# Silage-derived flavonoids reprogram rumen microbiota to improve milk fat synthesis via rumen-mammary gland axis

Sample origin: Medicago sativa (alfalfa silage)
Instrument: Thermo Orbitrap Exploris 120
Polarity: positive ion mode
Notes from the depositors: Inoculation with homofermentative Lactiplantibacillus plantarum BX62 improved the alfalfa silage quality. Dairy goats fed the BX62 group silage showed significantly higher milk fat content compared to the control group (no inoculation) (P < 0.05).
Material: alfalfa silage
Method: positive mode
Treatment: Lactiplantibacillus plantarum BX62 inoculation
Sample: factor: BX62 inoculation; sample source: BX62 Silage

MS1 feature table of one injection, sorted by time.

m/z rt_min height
72.009 0.33 1.3e6
305.038 0.33 1.2e6
83.038 0.34 8.7e6
75.032 0.34 5.5e6
71.529 0.34 5.1e6
102.553 0.34 5.1e6
103.560 0.34 4.2e6
329.104 0.34 4.0e6
89.545 0.34 3.6e6
338.964 0.34 3.2e6
315.088 0.34 3.1e6
345.088 0.34 3.0e6
323.988 0.34 2.5e6
144.068 0.34 2.3e6
453.105 0.34 2.2e6
95.044 0.34 2.1e6
91.036 0.34 2.0e6
92.025 0.34 1.8e6
91.014 0.34 1.8e6
319.055 0.34 1.5e6
117.022 0.34 1.4e6
160.082 0.34 1.3e6
118.035 0.34 1.2e6
283.051 0.34 1.2e6
229.103 0.34 7.0e6
134.045 0.34 6.9e6
322.986 0.34 6.8e6
215.087 0.34 3.9e6
122.537 0.34 1.8e6
94.545 0.34 1.7e6
245.081 0.34 1.5e6
294.929 0.34 1.5e6
263.061 0.35 6.9e6
351.077 0.35 4.4e6
115.086 0.35 3.7e6
172.045 0.36 4.4e6
271.007 0.36 3.1e6
158.030 0.36 2.9e6
376.929 0.36 2.5e6
98.532 0.36 2.2e6
253.991 0.36 2.2e6
249.028 0.36 2.0e6
253.007 0.36 1.5e6
307.043 0.36 1.5e6
217.049 0.36 1.5e6
291.947 0.36 1.5e6
114.893 0.36 7.5e6
171.053 0.36 7.3e6
185.069 0.36 7.2e6
209.957 0.36 5.2e6
270.962 0.36 3.3e6
344.999 0.36 2.4e6
308.963 0.36 1.6e6
394.982 0.36 1.3e6
151.951 0.37 4.8e6
247.912 0.37 4.0e6
234.917 0.37 2.5e6
282.905 0.37 2.0e6
300.905 0.37 1.9e6
324.949 0.37 1.8e6
306.949 0.37 1.7e6
138.938 0.37 1.6e6
242.967 0.37 1.6e6
332.894 0.37 1.5e6
321.845 0.37 1.5e6
406.940 0.37 1.4e6
223.024 0.38 7.0e6
179.982 0.38 6.4e6
396.982 0.38 3.8e6
335.976 0.38 2.5e6
273.121 0.38 2.1e6
383.987 0.38 2.0e6
354.960 0.38 1.9e6
286.993 0.38 1.8e6
167.965 0.38 1.4e6
158.021 0.38 1.4e6
293.954 0.38 1.3e6
198.053 0.38 9.3e6
191.032 0.38 7.3e6
195.086 0.38 6.1e6
222.020 0.38 5.2e6
241.965 0.38 4.8e6
378.982 0.38 3.4e6
365.987 0.38 3.4e6
231.988 0.38 3.0e6
399.009 0.38 3.0e6
336.960 0.38 2.9e6
168.949 0.38 2.9e6
393.034 0.38 1.9e6
212.068 0.39 4.9e6
204.009 0.39 4.2e6
279.048 0.39 4.1e6
217.068 0.39 3.6e6
161.021 0.39 2.4e6
260.053 0.39 2.0e6
309.058 0.39 1.9e6
138.550 0.39 1.9e6
150.559 0.39 1.3e6
471.156 0.39 7.4e6
303.110 0.39 4.7e6
193.998 0.39 3.5e6
241.103 0.39 3.4e6
186.061 0.39 3.3e6
349.109 0.39 2.9e6
263.602 0.39 2.8e6
366.124 0.39 2.3e6
226.584 0.39 2.1e6
354.080 0.39 1.9e6
240.038 0.39 1.6e6
213.072 0.39 1.6e6
319.105 0.40 8.1e6
244.103 0.40 7.1e6
343.171 0.40 6.9e6
78.529 0.40 6.3e6
226.633 0.40 6.2e6
394.155 0.40 6.0e6
168.042 0.40 6.0e6
392.140 0.40 5.0e6
369.124 0.40 4.6e6
295.087 0.40 4.5e6
216.071 0.40 4.4e6
269.135 0.40 4.3e6
315.140 0.40 4.3e6
420.171 0.40 4.2e6
370.181 0.40 3.9e6
387.144 0.40 3.9e6
256.103 0.40 3.7e6
449.198 0.40 3.5e6
246.099 0.40 3.0e6
318.139 0.40 3.0e6
234.622 0.40 2.8e6
255.119 0.40 2.6e6
155.055 0.40 2.3e6
87.534 0.40 2.1e6
313.152 0.40 2.1e6
99.042 0.40 2.1e6
274.105 0.40 2.0e6
320.119 0.40 2.0e6
270.093 0.40 1.9e6
235.066 0.40 1.8e6
337.098 0.40 1.8e6
487.133 0.40 1.8e6
311.099 0.40 1.8e6
129.545 0.40 1.8e6
411.135 0.40 1.6e6
126.022 0.40 1.5e6
190.056 0.40 1.5e6
408.118 0.40 1.5e6
318.103 0.40 1.4e6
134.081 0.40 1.3e6
272.080 0.41 9.5e6
191.022 0.41 8.5e6
91.044 0.41 5.6e6
214.039 0.41 5.4e6
218.087 0.41 4.8e6
353.129 0.41 4.7e6
232.103 0.41 4.6e6
205.056 0.41 4.5e6
86.517 0.41 4.5e6
146.117 0.41 4.4e6
145.099 0.41 4.2e6
109.028 0.41 3.9e6
351.069 0.41 3.9e6
240.108 0.41 3.5e6
219.071 0.41 3.4e6
271.096 0.41 3.3e6
230.087 0.41 3.3e6
285.112 0.41 3.3e6
174.112 0.41 3.2e6
386.214 0.41 3.1e6
365.085 0.41 3.1e6
276.129 0.41 2.9e6
307.088 0.41 2.8e6
107.031 0.41 2.8e6
115.024 0.41 2.7e6
367.108 0.41 2.2e6
274.114 0.41 2.2e6
95.523 0.41 2.2e6
248.080 0.41 2.2e6
290.108 0.41 2.1e6
422.151 0.41 2.1e6
248.098 0.41 2.1e6
311.065 0.41 2.1e6
289.106 0.41 2.0e6
388.175 0.41 2.0e6
336.096 0.41 1.9e6
424.167 0.41 1.8e6
438.128 0.41 1.8e6
395.094 0.41 1.8e6
232.085 0.41 1.7e6
357.133 0.41 1.7e6
436.149 0.41 1.7e6
136.052 0.41 1.6e6
163.044 0.41 1.6e6
85.018 0.41 1.3e6
98.025 0.41 1.2e6
173.029 0.41 9.7e6
289.212 0.41 8.5e6
216.054 0.41 7.7e6
293.054 0.41 7.2e6
98.975 0.41 6.9e6
246.065 0.41 6.9e6
244.049 0.41 6.0e6
189.061 0.41 4.4e6
233.050 0.41 4.3e6
99.033 0.41 4.2e6
353.183 0.41 3.9e6
158.996 0.41 3.4e6
331.172 0.41 3.4e6
159.033 0.41 3.3e6
289.187 0.41 3.2e6
249.082 0.41 3.0e6
221.033 0.41 3.0e6
273.112 0.41 3.0e6
82.039 0.41 2.9e6
108.039 0.41 2.6e6
264.075 0.41 2.5e6
440.145 0.41 2.4e6
188.023 0.41 2.4e6
360.224 0.41 2.4e6
161.048 0.41 2.3e6
177.060 0.41 2.2e6
180.099 0.41 2.2e6
191.039 0.41 2.1e6
175.559 0.41 2.0e6
346.244 0.41 1.9e6
306.086 0.41 1.8e6
262.060 0.41 1.8e6
94.515 0.41 1.8e6
347.148 0.41 1.8e6
415.113 0.41 1.8e6
363.144 0.41 1.8e6
283.032 0.41 1.7e6
375.144 0.41 1.7e6
361.182 0.41 1.6e6
215.040 0.41 1.6e6
356.218 0.41 1.4e6
219.108 0.42 8.6e6
78.520 0.42 7.2e6
175.108 0.42 6.6e6
205.038 0.42 5.6e6
87.525 0.42 4.6e6
126.066 0.42 4.1e6
322.117 0.42 3.5e6
263.053 0.42 3.4e6
232.049 0.42 3.2e6
231.027 0.42 3.2e6
235.048 0.42 3.1e6
146.092 0.42 2.8e6
402.191 0.42 2.8e6
219.017 0.42 2.8e6
304.124 0.42 2.5e6
203.031 0.42 2.3e6
251.079 0.42 2.3e6
323.064 0.42 2.2e6
383.086 0.42 2.2e6
369.107 0.42 2.0e6
323.194 0.42 1.9e6
216.090 0.42 1.9e6
303.228 0.42 1.9e6
279.038 0.42 1.9e6
218.033 0.42 1.8e6
90.028 0.42 1.8e6
231.017 0.42 1.7e6
245.081 0.42 1.5e6
115.520 0.42 1.4e6
236.149 0.42 1.4e6
246.145 0.42 1.3e6
286.151 0.42 1.3e6
203.150 0.42 8.0e6
336.133 0.42 5.6e6
247.129 0.42 5.6e6
217.129 0.42 4.8e6
255.074 0.42 3.9e6
320.101 0.42 3.8e6
115.086 0.42 3.6e6
402.245 0.42 3.5e6
278.091 0.42 3.4e6
255.145 0.42 3.4e6
275.053 0.42 3.1e6
273.192 0.42 3.0e6
170.058 0.42 3.0e6
377.159 0.42 2.9e6
160.097 0.42 2.8e6
208.014 0.42 2.7e6
257.993 0.42 2.5e6
454.160 0.42 2.5e6
320.156 0.42 2.3e6
408.171 0.42 2.2e6
213.063 0.42 2.2e6
258.145 0.42 1.9e6
187.108 0.42 1.8e6
306.122 0.42 1.8e6
352.127 0.42 1.7e6
321.059 0.42 1.6e6
331.042 0.42 1.5e6
306.148 0.42 1.5e6
305.064 0.42 1.4e6
85.510 0.42 1.3e6
183.112 0.42 1.2e6
418.222 0.43 5.4e6
194.032 0.43 4.8e6
416.207 0.43 3.2e6
241.155 0.43 3.2e6
219.134 0.43 3.1e6
495.223 0.43 3.1e6
315.228 0.43 3.0e6
377.196 0.43 2.8e6
166.053 0.43 2.6e6
400.230 0.43 2.5e6
375.198 0.43 1.8e6
420.201 0.43 1.7e6
319.154 0.43 1.7e6
326.181 0.43 1.6e6
350.112 0.43 1.6e6
235.119 0.43 1.5e6
391.139 0.43 1.2e6
301.143 0.43 6.5e6
345.187 0.43 5.4e6
405.155 0.43 4.9e6
136.076 0.43 4.7e6
148.042 0.43 4.7e6
306.059 0.43 4.0e6
391.175 0.43 3.8e6
249.028 0.43 3.5e6
274.060 0.43 3.3e6
268.140 0.43 3.2e6
361.164 0.43 2.9e6
361.053 0.43 2.8e6
451.196 0.43 2.7e6
364.128 0.43 2.5e6
435.218 0.43 2.2e6
272.160 0.43 2.0e6
482.218 0.43 1.9e6
306.032 0.43 1.8e6
303.086 0.43 1.8e6
466.239 0.43 1.8e6
300.075 0.43 1.7e6
214.047 0.43 1.6e6
230.186 0.43 1.6e6
208.096 0.43 1.6e6
176.091 0.43 1.5e6
286.125 0.43 1.5e6
260.044 0.43 1.4e6
236.113 0.43 1.3e6
263.196 0.43 1.3e6
217.154 0.44 6.5e6
165.054 0.44 6.5e6
137.045 0.44 5.8e6
247.012 0.44 4.2e6
268.104 0.44 3.8e6
482.154 0.44 3.7e6
308.100 0.44 3.6e6
247.058 0.44 3.4e6
348.151 0.44 3.1e6
389.177 0.44 3.0e6
338.055 0.44 2.8e6
203.139 0.44 2.5e6
469.149 0.44 2.4e6
227.079 0.44 2.3e6
270.134 0.44 2.2e6
453.173 0.44 2.1e6
274.130 0.44 2.0e6
124.039 0.44 1.6e6
441.149 0.44 1.6e6
380.096 0.44 1.6e6
342.141 0.44 1.5e6
434.181 0.44 1.4e6
362.129 0.44 1.3e6
233.033 0.45 7.4e6
308.134 0.45 6.2e6
406.102 0.45 5.7e6
135.121 0.45 5.6e6
233.149 0.45 3.9e6
282.191 0.45 3.4e6
403.139 0.45 3.3e6
302.100 0.45 3.2e6
466.176 0.45 2.7e6
272.044 0.45 2.6e6
346.089 0.45 2.3e6
323.127 0.45 2.3e6
312.963 0.45 2.2e6
217.002 0.45 2.0e6
380.122 0.45 1.9e6
279.134 0.45 1.9e6
289.176 0.45 1.6e6
89.115 0.45 1.6e6
444.059 0.45 1.6e6
316.186 0.45 1.5e6
264.144 0.45 8.3e6
335.082 0.45 8.0e6
227.102 0.45 7.2e6
281.149 0.45 5.8e6
351.059 0.45 5.7e6
300.155 0.45 3.5e6
189.052 0.45 3.3e6
469.086 0.45 3.0e6
390.124 0.45 2.8e6
322.150 0.45 2.5e6
393.034 0.45 2.2e6
